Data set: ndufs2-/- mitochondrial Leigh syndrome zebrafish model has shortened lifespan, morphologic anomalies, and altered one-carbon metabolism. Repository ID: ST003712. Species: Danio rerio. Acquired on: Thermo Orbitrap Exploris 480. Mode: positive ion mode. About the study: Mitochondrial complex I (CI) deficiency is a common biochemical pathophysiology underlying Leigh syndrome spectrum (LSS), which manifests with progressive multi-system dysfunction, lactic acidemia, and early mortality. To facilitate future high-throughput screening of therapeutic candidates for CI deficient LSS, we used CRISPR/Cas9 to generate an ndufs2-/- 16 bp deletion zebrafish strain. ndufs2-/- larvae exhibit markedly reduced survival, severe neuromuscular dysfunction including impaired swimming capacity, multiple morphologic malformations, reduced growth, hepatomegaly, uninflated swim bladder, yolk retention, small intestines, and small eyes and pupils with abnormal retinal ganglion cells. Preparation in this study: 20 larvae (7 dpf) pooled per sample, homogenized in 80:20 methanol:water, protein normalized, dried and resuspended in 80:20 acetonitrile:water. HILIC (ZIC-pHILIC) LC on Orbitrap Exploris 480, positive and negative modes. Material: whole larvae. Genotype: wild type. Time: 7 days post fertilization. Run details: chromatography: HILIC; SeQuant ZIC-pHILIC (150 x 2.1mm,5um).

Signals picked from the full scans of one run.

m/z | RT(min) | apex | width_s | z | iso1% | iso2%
235.112 | 3.85 | 3.1e5 | 10 | - | - | -
302.197 | 3.85 | 2.9e5 | 19 | - | - | -
101.071 | 3.85 | 2.5e5 | 9 | - | - | -
367.733 | 3.85 | 1.2e5 | 40 | - | - | -
240.073 | 3.85 | 1.2e5 | 37 | - | - | -
208.047 | 3.85 | 7.6e4 | 36 | - | - | -
250.988 | 3.88 | 7.2e5 | 47 | - | - | -
148.134 | 3.88 | 4.3e5 | 9 | - | - | -
570.284 | 3.88 | 4.2e5 | 9 | - | - | -
248.171 | 3.88 | 2.1e5 | 74 | - | - | -
334.180 | 3.88 | 1.8e5 | 16 | - | - | -
350.175 | 3.88 | 1.8e5 | 120 | - | - | -
173.129 | 3.88 | 8.1e4 | 66 | - | - | -
165.114 | 3.90 | 6.7e5 | 23 | - | - | -
874.502 | 3.90 | 1.5e5 | 127 | - | - | -
520.266 | 3.90 | 7.7e4 | 57 | - | - | -
586.253 | 3.93 | 2.5e5 | 69 | 1 | 30 | -
367.095 | 3.95 | 3.2e5 | 50 | - | - | -
310.926 | 3.95 | 7.6e4 | 47 | - | - | -
158.154 | 3.97 | 2.4e5 | 74 | - | - | -
462.268 | 3.97 | 1.0e5 | 46 | - | - | -
288.944 | 4.00 | 1.2e5 | 44 | - | - | -
275.069 | 4.00 | 9.6e4 | 50 | - | - | -
382.246 | 4.00 | 7.3e4 | 49 | - | - | -
548.297 | 4.02 | 9.7e5 | 117 | - | - | -
272.970 | 4.02 | 1.6e5 | 46 | - | - | -
602.227 | 4.02 | 1.1e5 | 73 | - | - | -
268.015 | 4.02 | 8.2e4 | 39 | - | - | -
480.279 | 4.05 | 1.4e5 | 36 | - | - | -
112.896 | 4.07 | 2.8e5 | 84 | - | - | -
96.922 | 4.09 | 2.6e5 | 80 | - | - | -
125.108 | 4.09 | 2.6e5 | 100 | - | - | -
98.919 | 4.09 | 1.0e5 | 80 | - | - | -
153.090 | 4.09 | 7.4e4 | 59 | - | - | -
269.102 | 4.16 | 9.1e4 | 45 | - | - | -
185.148 | 4.16 | 8.5e4 | 74 | - | - | -
150.113 | 4.21 | 1.0e6 | 9 | - | - | -
80.948 | 4.24 | 1.2e5 | 73 | - | - | -
261.132 | 4.24 | 9.0e4 | 83 | - | - | -
136.062 | 4.26 | 1.1e6 | 30 | 1 | 5 | -
150.113 | 4.31 | 1.6e6 | 12 | 1 | 7 | -
760.587 | 4.33 | 1.5e6 | 19 | - | - | -
319.137 | 4.33 | 1.4e5 | 39 | - | - | -
172.095 | 4.36 | 1.8e5 | 14 | - | - | -
174.076 | 4.40 | 1.4e5 | 199 | - | - | -
752.414 | 4.43 | 9.5e4 | 56 | 1 | 32 | -
191.118 | 4.45 | 9.7e4 | 34 | - | - | -
630.422 | 4.48 | 8.3e4 | 14 | - | - | -
247.167 | 4.50 | 1.5e6 | 110 | - | - | -
399.168 | 4.50 | 1.2e5 | 16 | - | - | -
563.287 | 4.50 | 9.3e4 | 10 | - | - | -
422.276 | 4.50 | 8.9e4 | 33 | - | - | -
816.476 | 4.50 | 8.0e4 | 14 | - | - | -
582.305 | 4.50 | 7.8e4 | 17 | - | - | -
403.256 | 4.52 | 3.3e5 | 12 | 1 | 20 | -
626.331 | 4.52 | 2.3e5 | 16 | 1 | 37 | -
144.928 | 4.52 | 1.3e5 | 30 | - | - | -
393.241 | 4.52 | 9.7e4 | 17 | - | - | -
383.332 | 4.52 | 9.6e4 | 23 | - | - | -
188.201 | 4.55 | 8.8e5 | 33 | 1 | 11 | -
570.284 | 4.55 | 4.1e5 | 46 | 1 | 35 | -
244.155 | 4.55 | 2.9e5 | 17 | 1 | 16 | -
441.322 | 4.55 | 1.3e5 | 27 | - | - | -
234.151 | 4.55 | 1.2e5 | 13 | - | - | -
160.902 | 4.55 | 1.1e5 | 42 | - | - | -
266.139 | 4.57 | 6.4e5 | 13 | 1 | 15 | -
172.120 | 4.57 | 3.3e5 | 16 | - | - | -
486.293 | 4.57 | 1.9e5 | 14 | - | - | -
455.338 | 4.57 | 1.3e5 | 20 | - | - | -
201.124 | 4.57 | 9.1e4 | 62 | - | - | -
621.373 | 4.57 | 8.9e4 | 22 | - | - | -
819.482 | 4.57 | 8.5e4 | 22 | - | - | -
715.368 | 4.57 | 8.5e4 | 16 | - | - | -
143.118 | 4.60 | 3.2e5 | 43 | - | - | -
136.048 | 4.60 | 7.3e4 | 13 | - | - | -
114.066 | 4.62 | 1.2e6 | 19 | 1 | 4 | -
218.068 | 4.62 | 8.6e5 | 6 | - | - | -
146.118 | 4.62 | 4.3e5 | 23 | - | - | -
375.225 | 4.62 | 1.5e5 | 23 | - | - | -
288.181 | 4.62 | 9.1e4 | 17 | - | - | -
203.139 | 4.64 | 5.2e5 | 16 | 1 | 12 | -
336.160 | 4.64 | 1.5e5 | 19 | - | - | -
460.278 | 4.64 | 1.4e5 | 27 | - | - | -
357.041 | 4.64 | 1.2e5 | 30 | - | - | -
416.251 | 4.64 | 1.0e5 | 29 | - | - | -
761.457 | 4.64 | 9.1e4 | 19 | - | - | -
164.092 | 4.64 | 7.5e4 | 17 | - | - | -
196.108 | 4.67 | 9.9e5 | 6 | - | - | -
165.051 | 4.67 | 8.4e5 | 14 | - | - | -
614.176 | 4.67 | 3.2e5 | 6 | - | - | -
372.012 | 4.67 | 2.3e5 | 49 | - | - | -
169.134 | 4.67 | 1.5e5 | 53 | - | - | -
296.092 | 4.67 | 1.4e5 | 16 | - | - | -
349.176 | 4.67 | 1.4e5 | 13 | - | - | -
689.085 | 4.67 | 9.2e4 | 23 | - | - | -
843.389 | 4.67 | 8.9e4 | 21 | - | - | -
318.074 | 4.67 | 7.8e4 | 13 | - | - | -
592.194 | 4.69 | 2.6e5 | 10 | - | - | -
275.111 | 4.69 | 2.3e5 | 20 | - | - | -
821.407 | 4.69 | 1.8e5 | 17 | - | - | -
